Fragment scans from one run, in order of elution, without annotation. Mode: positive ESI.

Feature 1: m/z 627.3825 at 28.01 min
247.009|10000
590.964|2517
374.293|1934
609.394|1311
608.520|1284
569.192|1235
610.195|985
545.340|946
567.482|755
552.948|748
393.060|711
558.587|710
492.165|709
598.161|637
477.307|604
392.217|594
375.297|538
461.140|526
491.233|526
466.136|524
449.230|497
366.277|462

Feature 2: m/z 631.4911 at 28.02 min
319.173|10000
375.146|7412
612.606|1976
614.311|1536
571.381|1498
360.212|1346
541.568|1331
476.937|1156
526.215|1153
562.805|1111
613.355|1034
588.510|990
573.281|974
465.120|946
587.356|930
509.282|911
315.282|812
595.037|753
477.652|750
602.574|733
454.274|688
575.421|687

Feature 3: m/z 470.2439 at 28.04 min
453.157|10000
452.293|850
409.017|629
451.280|584
427.276|394
303.168|281
351.204|244
426.414|230
255.047|228
411.269|218
393.359|214

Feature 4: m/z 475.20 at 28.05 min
432.258|10000
457.312|9794
414.261|5975
456.435|3329
431.313|2942
433.321|2349
415.479|2269
458.325|1886
296.066|1264
295.336|948
407.097|931
392.206|796
393.437|753
259.026|735
207.025|730
362.247|704
406.169|647
446.035|628
400.447|618
429.452|613
419.388|610
414.943|609

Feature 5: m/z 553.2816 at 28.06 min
493.251|10000
535.282|5376
534.306|3752
511.317|2703
385.311|2361
507.028|2314
471.350|1692
379.403|1447
448.318|1350
405.321|1312
316.880|1271
465.442|1245
431.527|1193
269.138|1176
453.381|1163
517.388|1132
537.487|1117
433.275|1115
470.253|1102
358.030|1090
491.558|1081
254.244|1029

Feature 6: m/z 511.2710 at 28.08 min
493.330|10000
333.182|8549
428.990|5445
492.369|2795
365.329|2788
475.316|2692
483.105|2497
339.155|2350
229.289|2199
349.314|2157
494.253|1891
430.304|1849
437.963|1626
375.272|1618
404.232|1596
239.910|1567
465.072|1545
481.355|1523
453.215|1354
451.216|1291
353.312|1214
454.109|1167

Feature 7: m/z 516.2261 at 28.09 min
497.369|10000
498.279|9307
499.086|3323
472.154|2279
473.195|2140
283.059|1770
221.141|1764
391.231|1649
481.353|1539
348.277|1522
362.427|1506
341.240|1451
263.313|1449
364.127|1449
488.491|1444
433.138|1357
333.653|1232
456.058|1190
446.843|1090
500.415|1055
189.181|1021
457.341|950

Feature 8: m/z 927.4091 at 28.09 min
927.405|10000
475.364|1417
909.672|268
669.646|202
729.152|199
670.342|169
858.533|155
333.380|137
611.609|121
845.135|108
866.473|100
712.437|98
925.824|92
898.552|89
642.829|89
906.511|89
634.913|82
643.432|80
303.269|78
790.677|72
613.540|67
644.841|63

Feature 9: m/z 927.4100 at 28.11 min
475.152|10000
476.159|1383
671.284|968
671.787|736
629.668|648
631.224|533
619.215|526
362.431|447
445.686|429
321.223|404
642.433|395
799.359|389
870.445|341
681.422|330
564.024|317
851.743|297
571.295|293
802.254|293
869.697|273
884.341|253
867.558|246
657.582|245

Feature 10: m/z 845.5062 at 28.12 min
393.313|10000
475.247|3494
561.458|2489
801.755|2036
489.458|1785
337.315|1651
776.609|1571
762.354|1418
827.805|1345
533.373|1331
737.994|1303
548.118|1251
711.038|1212
547.235|1200
549.394|1185
686.858|1171
793.386|1163
687.525|1131
466.922|1080
785.921|1017
708.265|928
671.481|864

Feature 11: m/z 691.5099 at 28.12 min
631.278|10000
375.333|7231
673.476|6782
395.422|4133
339.213|3728
319.157|3320
513.494|2549
605.789|2356
672.545|2130
674.079|2102
645.388|2062
549.277|1678
555.200|1542
668.624|1407
547.307|1394
654.587|1310
403.299|1231
503.414|1179
393.246|1066
409.191|1039
642.306|998
627.592|981

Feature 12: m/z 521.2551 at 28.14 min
503.369|10000
461.358|6842
453.023|4952
401.189|4287
463.437|3603
475.361|3301
438.790|3257
477.191|3134
408.335|3045
478.086|2966
504.368|2764
415.955|2312
381.185|2106
485.393|1901
476.268|1857
328.300|1699
325.227|1515
270.140|1501
460.152|1466
404.401|1320
379.143|1267
493.382|1233

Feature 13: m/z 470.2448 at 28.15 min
454.107|10000
453.034|3574
217.877|630
429.450|535
388.278|429
452.226|421
412.197|359
403.282|337
444.401|334
425.427|319
304.340|292
369.364|276
355.228|260
350.007|255
370.122|250
443.180|227
295.162|218
406.944|215
351.264|213
353.154|208
402.752|208

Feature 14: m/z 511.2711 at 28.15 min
493.557|10000
495.202|7119
453.116|6987
494.214|5342
475.155|3667
345.296|3633
431.117|3481
352.120|3254
468.373|3049
451.493|2205
333.209|2201
452.348|1993
426.253|1924
188.108|1915
462.230|1890
429.526|1757
480.124|1725
360.981|1667
485.118|1665
470.784|1537
434.500|1473
483.663|1377

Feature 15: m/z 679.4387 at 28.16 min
423.246|10000
505.210|8608
491.282|7061
661.280|2253
619.077|1802
635.389|1429
619.584|1093
618.438|898
492.359|806
633.367|789
210.972|768
620.303|699
249.034|671
213.233|555
660.010|497
267.288|494
543.214|485
605.051|456
559.355|452
548.412|420
515.263|400
235.178|395

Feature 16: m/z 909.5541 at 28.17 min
511.292|10000
601.319|2458
848.462|2287
849.371|2140
513.344|1874
891.613|874
657.209|776
583.437|577
655.387|532
728.386|511
626.533|428
654.781|405
729.582|386
788.356|380

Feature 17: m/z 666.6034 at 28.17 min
607.356|10000
650.294|4062
649.320|3845
608.434|2793
598.782|2729
621.191|2340
433.135|1910
548.257|1891
530.861|1777
547.346|1776
605.544|1740
379.208|1677
623.519|1626
640.120|1483
543.240|1427
423.242|1414
367.269|1365
482.963|1348
577.484|1301
252.155|1251
309.306|1248
314.295|1209

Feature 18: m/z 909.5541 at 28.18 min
511.256|10000
513.248|3372
613.491|2659
653.434|2108
512.257|1237
601.326|1099
657.321|824
655.315|797
599.242|706
850.504|534
849.519|518
656.407|409
625.535|268
627.512|261
514.283|250
636.378|241
583.697|235
600.407|230
892.273|230
591.523|215
891.494|211
584.598|203

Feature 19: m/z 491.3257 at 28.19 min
293.110|10000
349.074|4216
473.338|588
422.900|280

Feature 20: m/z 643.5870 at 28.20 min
626.586|10000
627.355|8745
600.462|7227
585.379|6533
559.376|6260
467.029|6230
598.881|3989
571.516|3909
485.702|3459
521.929|3245
547.435|2876
321.204|2664
569.480|2656
617.415|2571
501.576|2510
494.175|2411
486.394|2321
285.070|2094
461.438|2042
519.631|1974
391.258|1973
563.564|1969

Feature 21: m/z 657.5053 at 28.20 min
319.123|10000
375.252|2817
597.407|1937
541.116|1597
640.442|1470
598.508|1383
639.243|1158
621.318|1126
583.327|1031
383.215|945
616.287|853
537.371|843
489.173|696
554.465|687
329.353|683
545.283|679
521.881|630
194.108|594
601.200|456
269.154|443
589.165|426
376.390|415

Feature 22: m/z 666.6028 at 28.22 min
606.395|10000
607.337|9087
649.737|3057
648.112|2781
623.351|2374
527.322|2135
608.070|2078
530.885|1787
309.369|1610
581.456|1520
488.257|1375
608.752|1301
620.256|1301
569.350|1287
336.150|1279
631.897|1259
619.697|1230
356.741|1198
506.373|1187
598.766|1152
585.497|1140
621.465|1140

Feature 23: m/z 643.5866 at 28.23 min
625.450|10000
506.816|7020
597.380|6727
626.227|6120
563.383|6067
583.601|5896
471.440|5452
595.250|5137
248.095|4749
611.117|4506
599.476|4434
613.579|4013
585.357|3738
477.165|3686
562.809|3652
560.278|3451
373.349|3170
389.009|3136
615.510|3121
331.337|2971
537.211|2823
479.271|2770

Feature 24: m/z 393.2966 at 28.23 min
281.117|10000
375.290|3764
333.206|868
352.080|755
263.247|722
376.377|686
325.038|646
347.164|580
366.324|553
217.232|458
305.115|435
343.230|396
348.815|393
154.908|390
357.158|375
311.672|373
226.133|369
341.405|336
283.930|328
351.117|321
372.915|313
307.335|310

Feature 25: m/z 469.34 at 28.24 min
413.183|10000
451.257|7637
303.040|3539
400.977|3028
452.320|2534
270.955|2094
409.185|1919
388.362|1563
402.229|1380
356.981|1320
423.249|1297
291.216|1289
309.143|1263
314.205|1201
450.151|1165
359.263|1132
380.199|1068
206.870|1037
188.042|1018
307.087|987
301.089|943
442.252|929

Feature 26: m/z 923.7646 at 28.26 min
863.478|10000
640.518|6514
639.492|5309
905.587|2469
803.684|2170
786.673|1247
319.199|1181
803.014|906
641.395|867
718.815|857
598.983|773
627.880|722
859.038|703
862.836|694
593.461|660
810.200|650
492.592|648
777.655|625
769.376|557
625.427|515
666.800|511
652.729|503

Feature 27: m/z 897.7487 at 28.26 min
641.452|10000
615.458|3870
613.482|3259
614.521|2115
319.226|2058
642.571|1875
321.330|1143
838.160|621
599.387|548
879.750|477
897.742|453
783.111|380
863.364|369
880.253|311
569.029|309
780.599|295
640.502|285
320.135|281
829.769|254
824.742|240
881.653|225
661.187|222

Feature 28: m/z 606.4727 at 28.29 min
317.106|10000
547.444|8594
589.241|7739
588.413|6250
546.584|5225
564.683|4785
571.207|4258
299.216|4155
335.387|3186
447.225|2988
544.568|2484
365.191|2432
406.136|2407
456.326|2319
524.445|2091
538.511|2007
563.365|2001
479.696|2000
563.947|1976
529.326|1847
281.096|1826
492.467|1740

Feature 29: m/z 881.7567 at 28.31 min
821.474|10000
745.319|2032
835.192|2013
853.735|1666
764.838|1249
390.723|1244
800.443|1179
603.453|1017
625.434|874
755.713|815
779.395|617
761.742|603
657.066|586
737.918|569
801.179|540
813.402|522
606.592|512
685.483|471
553.261|466
760.866|451
607.368|440
799.234|393

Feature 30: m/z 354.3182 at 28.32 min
313.228|10000
314.239|9888
332.037|3528
331.089|3369
296.234|712
295.052|706
337.235|301
337.984|232
299.166|228

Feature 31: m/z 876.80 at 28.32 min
817.379|10000
757.511|2499
577.530|2288
603.378|1497
578.433|1168
824.122|899
859.324|873
604.025|872
859.857|751
850.351|438
569.237|429
592.316|422
627.836|421
545.265|366
689.632|330
542.231|311
621.359|305
779.155|297
830.999|292
707.659|290
604.723|275
543.467|269

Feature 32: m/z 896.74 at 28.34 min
639.546|10000
613.487|7447
319.233|1944
836.390|471
596.477|390
778.549|377
528.954|319
767.224|317
572.079|282
645.061|264
858.256|256
585.719|237
597.449|222

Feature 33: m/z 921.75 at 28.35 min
861.378|10000
639.448|4198
862.028|2171
801.645|1752
903.246|1651
841.211|798
605.576|792
365.184|708
625.369|702
435.115|676
800.895|641
619.516|623
477.244|622
706.209|577
803.348|502
805.531|472
601.070|461
645.179|456
802.764|445
875.132|412
488.157|411
746.997|390

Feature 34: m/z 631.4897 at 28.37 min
319.203|10000
613.302|6546
375.264|4530
368.403|2936
571.367|2435
572.078|2300
343.108|1653
494.759|1603
249.021|1488
502.541|1412
335.376|1347
395.039|1183
405.281|1156
534.478|1072
504.656|1049
453.176|936
505.308|899
604.094|786
584.707|779
578.157|762
569.489|745
435.416|722

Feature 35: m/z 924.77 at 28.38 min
639.463|10000
641.388|8067
864.297|5480
640.589|4700
319.218|2792
642.426|2257
627.516|2131
667.542|1400
341.094|1035
808.202|1000
906.153|629
888.009|599
820.363|596
652.411|575
766.063|554
687.267|528
686.734|518
593.508|504
856.573|430
880.381|420
852.719|400
804.669|358

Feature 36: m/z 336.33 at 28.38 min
254.211|10000
99.983|3419
237.224|3202
318.193|3107
295.134|2805
224.187|2509
210.209|2474
149.154|2346
319.197|2100
280.234|2034
219.127|1911
134.979|1686
182.124|1491
304.380|1239
222.937|998
196.245|994
251.973|950
267.320|901
228.283|790
251.162|681
255.022|677
248.215|666

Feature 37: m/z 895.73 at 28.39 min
835.568|10000
775.443|5814
837.445|4843
877.466|4617
758.707|3902
831.143|3242
826.535|3008
859.381|2823
767.166|2530
715.059|2379
848.899|2242
827.061|1990

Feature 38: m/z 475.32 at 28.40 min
457.372|10000
414.322|5117
432.310|4109
433.109|3048
456.449|2236
431.083|2141
458.387|2132
394.340|2095
415.182|2088
392.291|1726
295.155|1563
296.309|1000
393.219|913
399.342|832
308.307|771
439.300|694
429.408|665
316.683|644
350.406|643
378.213|629
446.964|580
305.302|527

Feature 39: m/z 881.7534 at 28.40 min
625.562|10000
599.418|7568
613.436|2461
824.570|2418
564.030|1362
678.473|1293
817.759|1217
579.413|1208
822.597|1171
652.727|1125
305.131|950
515.424|928
706.630|908
600.813|864
577.611|770
845.950|765
657.998|764
829.021|754
608.843|750
684.278|696
707.700|692
864.261|691

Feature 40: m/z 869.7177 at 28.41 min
613.486|10000
319.167|3438
614.523|1317
824.416|886
834.361|757
708.717|604
395.086|482
271.196|439
577.056|416
686.380|392
612.471|368
748.492|355
823.720|333
572.884|325
734.337|318
704.700|312
809.560|298
591.406|259
551.654|242
540.333|233
802.014|206
680.252|202

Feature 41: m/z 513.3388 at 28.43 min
495.262|10000
467.268|5379
444.546|4861
247.191|4433
400.138|4045
346.305|4006
430.218|3931
496.327|3734
405.290|3267
494.750|3219
329.299|3026
317.297|2953
430.767|2845
351.182|2832
350.362|2759
333.312|2534
303.308|2408
277.264|2375
353.360|2349
342.915|2320
367.224|2268
398.334|2003

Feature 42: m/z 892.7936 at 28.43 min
851.066|10000
832.415|8179
786.558|6190
824.322|5319
579.478|5215
849.684|3907
874.614|3591
389.199|3070
620.348|2703
665.538|2611
772.788|2527
400.121|2317
635.261|2075
586.947|1825
617.744|1634
523.111|1589
601.701|1524
846.376|1523
608.618|1422
596.442|1279
322.294|1211

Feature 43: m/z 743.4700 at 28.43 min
685.534|10000
674.788|6431
726.057|5562
433.196|5371
647.691|5083
489.151|3269
725.198|2345
690.177|2283
663.453|2064
495.337|1997
719.264|1891
613.687|1794
331.128|1708
557.661|1611
706.798|1351
552.487|1329
541.900|1300
497.097|1256
390.662|1213
675.432|1161
462.145|1094
629.396|1082

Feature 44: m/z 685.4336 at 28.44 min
667.311|10000
625.263|2905
570.200|2593
642.707|2539
333.362|2368
375.294|2236
599.103|1990
271.010|1936
666.538|1934
233.128|1888
617.160|1782
603.584|1682
641.405|1669
602.524|1548
654.991|1448
515.217|1432
616.546|1342
649.222|1339
431.418|1300
471.473|1283
667.907|1259
657.255|1245

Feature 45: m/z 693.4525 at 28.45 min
505.288|10000
437.266|3958
633.512|3354
573.430|1312
556.751|1010
226.962|967
519.524|823
210.986|820
657.186|684
249.256|604
675.533|579
624.582|500
320.298|368
632.220|362
560.652|338
674.960|329
608.472|326
513.283|316
650.746|282
396.243|268
656.592|260
489.658|239

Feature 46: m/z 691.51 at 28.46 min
395.256|10000
673.334|6616
631.571|4951
375.199|4368
655.296|3892
339.288|3667
319.248|2820
393.241|2700
623.011|2556
674.134|2490
645.531|2200
534.495|2081
435.277|2072
337.252|2024
517.422|2000
535.227|1995
646.522|1987
619.240|1862
392.393|1561
635.561|1334
519.404|1296
547.314|1198

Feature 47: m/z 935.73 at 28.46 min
875.394|10000
815.531|1951
755.301|780
798.693|420
639.373|405
653.636|371
495.401|304
852.883|257
594.105|240
584.162|233
637.606|230
537.493|220

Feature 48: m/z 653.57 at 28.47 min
635.294|10000
593.218|7086
594.289|4620
383.067|4608
636.334|4037
625.706|3420
617.477|3049
579.532|3018
567.445|2667
533.584|2570
548.058|2539
595.503|2498
401.325|2357
624.491|2239
572.436|2150
350.897|2011
371.323|1861
506.140|1747
521.358|1745
465.433|1732
541.259|1721
584.788|1672

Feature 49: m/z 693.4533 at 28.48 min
506.454|10000
505.249|4580
634.426|3989
438.217|3010
676.419|2551
437.233|2212
211.180|1929
650.538|1467
631.806|1064
663.467|1042
647.993|1014
382.244|865
227.179|828
411.998|779
416.405|664
603.264|607
422.776|601
520.555|591
527.377|561
611.472|524
212.087|495
529.990|480

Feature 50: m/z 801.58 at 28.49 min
613.500|10000
545.373|7082
783.135|5109
743.329|4479
505.393|3146
687.354|2889
686.244|2767
615.744|2594
629.714|2348
627.601|2251
248.827|2098
755.509|1978
719.669|1738
693.301|1665
453.341|1579
783.719|1339
764.800|1216
682.979|1172
517.299|1116
685.711|1081
737.303|1068
520.322|1062

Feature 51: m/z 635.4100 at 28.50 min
575.441|10000
498.802|9468
617.409|6333
379.197|6211
491.339|6030
566.937|4944
460.956|3345
563.355|3220
505.272|3191
361.261|2986
574.463|2769
474.301|2500
616.404|2354
608.377|2271
475.380|2090
464.274|1971
607.681|1775
430.844|1764
571.417|1659
577.268|1517
618.111|1510
591.966|1478

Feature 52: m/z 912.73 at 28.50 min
655.438|10000
615.431|6689
613.461|4809
654.423|1515
656.472|1317
514.512|970
627.563|949
759.788|905
614.297|787
844.622|765
319.160|753
852.613|749
866.675|661
629.503|604
894.683|596
641.270|581
854.507|549
836.235|496
444.397|447
335.129|445
632.522|441
530.501|429

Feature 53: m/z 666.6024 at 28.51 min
607.254|10000
649.475|2930
598.739|1964
608.561|1460
561.568|1281
621.009|1191
626.278|1057
607.982|1043
547.508|1033
650.542|886
467.528|880
609.177|860
624.432|851
510.190|828
563.273|816
530.956|814
261.314|757
552.484|734
371.113|721
476.424|698
545.294|690
586.339|643

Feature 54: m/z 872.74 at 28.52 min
872.735|10000
615.465|3796
321.235|917
828.219|420
735.305|412
814.616|288
616.453|278
635.099|246
675.211|234
676.326|223
836.450|208
571.551|185
854.616|172
830.544|163
555.807|143
831.064|143
476.699|123
736.484|120
804.175|120
806.700|119
614.758|118
589.337|112

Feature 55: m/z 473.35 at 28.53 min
413.292|10000
431.155|9678
454.998|1047
354.912|963
295.246|930
456.494|635
392.415|483
353.366|439
402.431|385
251.116|378
455.748|370
454.007|351
347.032|344
360.364|335
309.244|323
429.180|309
399.345|308
371.280|304
429.968|296
134.961|286
311.209|279
434.197|273

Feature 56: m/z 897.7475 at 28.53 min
642.509|10000
641.454|6689
643.465|5601
616.425|3589
615.546|3147
320.295|2820
321.282|1714
319.248|1650
839.341|1487
881.571|1317
579.412|1276
614.454|1225
640.655|1215
371.112|1214
455.254|1212
834.557|1079
853.171|1032
656.447|1007
499.260|909
322.325|859
599.398|851
552.648|816

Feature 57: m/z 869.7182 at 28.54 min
613.344|10000
809.153|7329
851.537|5154
319.166|4230
563.511|2420
771.573|2287
816.032|1992
824.473|1958
706.756|1861
517.518|1792
317.164|1693
749.332|1656
669.085|1597
691.139|1388
795.847|1357
363.281|1353
793.096|1258
829.841|1246
585.204|1172
271.072|1130
613.866|1114
527.240|1068

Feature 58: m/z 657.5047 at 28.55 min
319.139|10000
375.258|5889
639.031|1925
599.502|1665
611.291|1620
639.593|1461
597.691|1320
540.872|1301
435.221|1041
640.145|977
551.379|854
598.395|803
546.491|753
489.150|740
566.371|733
613.534|731
520.713|701
531.831|695
622.659|654
548.518|627
387.162|623
573.346|591

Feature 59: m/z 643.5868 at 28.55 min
627.242|10000
529.180|6909
601.425|6558
613.259|4624
476.282|4546
609.376|3992
599.241|3755
626.454|3679
587.228|3425
576.582|3206
473.525|3052
524.347|3044
569.356|3025
586.613|2971
625.927|2900
420.746|2812
517.151|2529
583.640|2524
541.303|2405
387.242|2234
461.102|2128
518.917|2100

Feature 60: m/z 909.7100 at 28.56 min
909.704|10000
849.432|1534
613.669|936
653.530|651
511.525|490
513.364|394
319.284|288
789.381|277
652.436|274
637.760|144
891.538|133
635.486|126
797.390|100
332.320|85
669.385|85
743.294|78
850.026|78
627.703|77
705.051|76
651.427|73
646.093|73
611.447|72

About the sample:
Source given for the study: sea water
Instrument: TSQ Vantage (Thermo Scientific)
Material: surface seawater
Method: reverse phase LC, TSQ Vantage SRM, ESI
Setting: coastal bay, surface water
Title: MetaboLights MTBLS293 - GNPS Metabolites from surface seawater collected in Narragansett Bay
